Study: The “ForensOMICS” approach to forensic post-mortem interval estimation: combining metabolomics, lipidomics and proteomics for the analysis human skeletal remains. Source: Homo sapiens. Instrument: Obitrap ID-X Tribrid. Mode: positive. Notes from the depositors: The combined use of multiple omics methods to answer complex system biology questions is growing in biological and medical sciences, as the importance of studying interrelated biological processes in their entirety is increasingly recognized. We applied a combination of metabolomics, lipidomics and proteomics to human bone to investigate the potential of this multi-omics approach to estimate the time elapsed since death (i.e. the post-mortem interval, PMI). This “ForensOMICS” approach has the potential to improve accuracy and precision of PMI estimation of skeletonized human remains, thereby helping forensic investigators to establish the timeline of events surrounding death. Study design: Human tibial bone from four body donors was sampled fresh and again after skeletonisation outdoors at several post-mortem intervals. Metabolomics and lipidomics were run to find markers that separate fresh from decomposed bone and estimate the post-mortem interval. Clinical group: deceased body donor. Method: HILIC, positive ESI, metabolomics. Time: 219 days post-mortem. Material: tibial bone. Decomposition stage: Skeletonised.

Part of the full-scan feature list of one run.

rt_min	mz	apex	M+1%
5.58	837.0883	5.2e4	-
5.58	479.6426	4.6e4	-
5.58	642.1097	4.3e4	-
5.58	392.7483	3.6e4	-
5.58	184.1074	1.2e5	-
5.58	622.1028	1.1e5	-
5.58	525.0413	3.9e4	-
5.59	128.0814	6.0e4	-
5.59	510.4353	4.0e4	-
5.59	597.5113	3.6e4	-
5.60	103.0320	2.5e5	-
5.60	866.5974	3.7e4	-
5.61	600.4666	3.7e4	-
5.62	598.4182	5.0e4	-
5.63	128.1065	4.4e4	-
5.65	519.0409	3.9e4	-
5.67	227.1495	1.3e5	-
5.67	196.1438	3.8e4	-
5.69	712.5062	1.9e5	-
5.69	156.0762	1.1e5	-
5.69	166.0857	9.3e4	-
5.69	880.6127	8.9e4	-
5.69	665.7948	6.3e4	-
5.69	655.4127	5.9e4	-
5.69	159.0759	5.6e4	-
5.69	519.3757	5.6e4	-
5.69	779.0460	4.7e4	-
5.69	705.5114	4.3e4	-
5.69	936.5652	4.3e4	-
5.69	553.3531	4.0e4	-
5.69	240.1515	3.9e4	-
5.69	657.5326	3.7e4	-
5.70	489.8056	3.7e4	-
5.71	226.1542	5.1e4	-
5.71	445.7889	4.6e4	-
5.72	286.1388	1.7e5	-
5.72	170.1170	5.8e4	-
5.73	193.0966	2.2e5	-
5.73	187.1071	6.7e4	-
5.73	308.1208	6.5e4	-
5.73	627.4346	5.7e4	-
5.73	273.1913	4.5e4	-
5.73	885.5469	4.5e4	-
5.73	672.4088	3.7e4	-
5.75	305.1562	1.3e5	-
5.75	514.3890	7.3e4	-
5.75	637.1128	6.4e4	-
5.75	437.2349	5.3e4	-
5.75	859.1012	5.1e4	-
5.75	466.4092	4.5e4	-
5.75	701.5586	4.4e4	-
5.77	172.1326	2.1e5	-
5.77	471.7947	2.0e5	-
5.77	139.0861	1.1e5	-
5.77	127.0974	8.0e4	-
5.77	157.1079	7.1e4	-
5.77	137.0453	4.3e4	-
5.77	680.8051	3.7e4	-
5.78	607.7621	7.9e4	-
5.78	154.0970	4.2e4	-
5.78	892.5391	3.9e4	-
5.78	644.4573	3.9e4	-
5.79	146.1170	1.2e5	-
5.79	155.0810	7.5e4	-
5.80	169.0966	1.9e5	-
5.80	146.0807	7.0e4	-
5.80	195.1122	6.4e4	-
5.80	158.1171	5.7e4	-
5.80	564.0701	5.0e4	-
5.81	173.4609	1.0e5	-
5.81	142.1221	9.8e4	-
5.81	113.0705	7.0e4	-
5.81	151.0861	3.9e4	-
5.82	524.3727	7.8e4	-
5.82	594.9450	7.2e4	-
5.82	235.1069	4.0e4	-
5.82	886.0486	3.6e4	-
5.83	568.3987	1.1e5	-
5.83	215.0808	4.2e4	-
5.83	166.0969	4.2e4	-
5.83	479.6424	4.1e4	-
5.85	163.1224	6.4e4	-
5.87	159.1122	1.4e5	-
5.87	246.1116	5.3e4	-
5.87	170.1282	4.6e4	-
5.87	670.0880	3.9e4	-
5.88	125.0817	3.6e4	-
5.91	187.1183	5.1e4	-
5.91	651.7880	4.3e4	-
5.93	181.0965	4.7e4	-
5.94	166.0718	2.2e5	-
5.94	120.0552	1.0e5	-
5.95	173.4605	2.9e5	-
5.95	946.1507	5.6e4	-
5.95	369.1765	5.1e4	-
5.95	910.1214	4.0e4	-
5.95	569.3129	3.6e4	-
5.96	717.5209	4.1e4	-
5.97	150.0769	1.1e5	-
5.97	569.0673	4.9e4	-
5.97	710.4934	3.7e4	-
6.00	593.0865	8.4e4	-
6.02	195.0870	4.1e4	-
6.03	492.8153	1.7e5	-
6.03	410.7872	1.2e5	-
6.04	154.0969	5.9e4	-
6.04	554.3917	5.2e4	-
6.05	539.3824	1.0e5	-
6.05	534.3862	7.9e4	-
6.05	865.5940	7.0e4	53
6.05	773.6154	6.5e4	-
6.05	666.1292	6.4e4	-
6.05	408.3677	6.2e4	-
6.05	888.1091	5.3e4	-
6.05	131.1174	5.1e4	-
6.05	173.1391	5.0e4	-
6.05	613.0932	4.8e4	-
6.05	910.1218	4.0e4	-
6.05	556.4032	3.7e4	-
6.06	621.7684	1.2e5	-
6.06	578.4122	1.1e5	-
6.06	924.1371	8.1e4	-
6.06	392.7481	5.6e4	-
6.06	479.6425	5.6e4	-
6.06	129.0654	4.1e4	-
6.06	727.5251	4.0e4	-
6.06	149.0816	4.0e4	-
6.06	483.4073	3.9e4	-
6.08	519.0411	5.3e4	106
6.08	583.7429	5.0e4	-
6.08	430.2640	3.7e4	-
6.09	272.1231	4.4e4	-
6.10	583.0740	9.6e4	-
6.10	629.4690	4.7e4	-
6.11	749.5382	3.9e4	-
6.14	280.1758	4.4e4	-
6.15	554.0576	1.1e5	-
6.15	598.4181	5.6e4	-
6.15	563.7358	1.1e5	-
6.15	521.3339	9.8e4	-
6.15	627.1001	8.2e4	-
6.15	666.4675	7.4e4	-
6.15	665.7948	6.1e4	-
6.15	278.1103	5.4e4	-
6.15	239.1019	4.5e4	-
6.15	377.3258	4.2e4	-
6.16	263.0953	6.1e4	-
6.16	131.0941	4.8e4	-
6.17	256.1284	7.1e4	-
6.19	227.1496	1.8e5	-
6.20	167.0922	8.3e4	-
6.20	401.7630	4.2e4	-
6.21	149.1280	1.7e5	-
6.21	305.1562	8.6e4	-
6.21	168.1126	8.4e4	-
6.21	629.4689	4.1e4	-
6.21	481.2609	3.8e4	-
6.22	437.2347	5.3e4	-
6.22	696.0098	4.5e4	-
6.23	158.1170	4.7e4	-
6.24	197.1391	3.8e4	-
6.26	822.0699	1.3e5	-
6.26	349.1826	9.1e4	-
6.26	180.1125	4.6e4	-
6.26	907.5610	4.6e4	-
6.26	864.5344	4.5e4	-
6.26	629.9708	4.4e4	-
6.26	504.3368	4.1e4	-
6.26	166.0969	3.8e4	-
6.28	217.1288	2.8e5	-
6.28	155.0534	2.2e5	-
6.28	924.6387	4.6e4	-
6.28	524.0027	4.5e4	-
6.29	945.6491	5.7e4	-
6.29	760.4605	4.0e4	-
6.29	259.1756	3.9e4	-
6.29	908.5590	3.9e4	-
6.29	525.0416	3.6e4	-
6.30	533.3391	1.3e5	-
6.30	538.6781	4.1e4	-
6.31	204.1224	3.0e5	-
6.31	508.6586	2.6e5	-
6.31	115.0861	2.3e5	-
6.31	611.3862	2.2e5	-
6.31	599.8798	1.7e5	-
6.31	902.1248	1.7e5	-
6.31	401.2612	1.4e5	-
6.31	682.9972	1.4e5	-
6.31	640.7370	1.2e5	-
6.31	165.1016	1.2e5	-
6.31	555.8535	9.5e4	-
6.31	669.7533	8.3e4	-
6.31	793.0621	7.6e4	-
6.31	602.9426	5.9e4	-
6.31	305.3023	5.0e4	-
6.31	518.3155	4.8e4	-
6.31	235.1794	4.7e4	-
6.31	680.8046	4.6e4	-
6.31	695.5084	4.4e4	-
6.31	223.1171	4.2e4	-
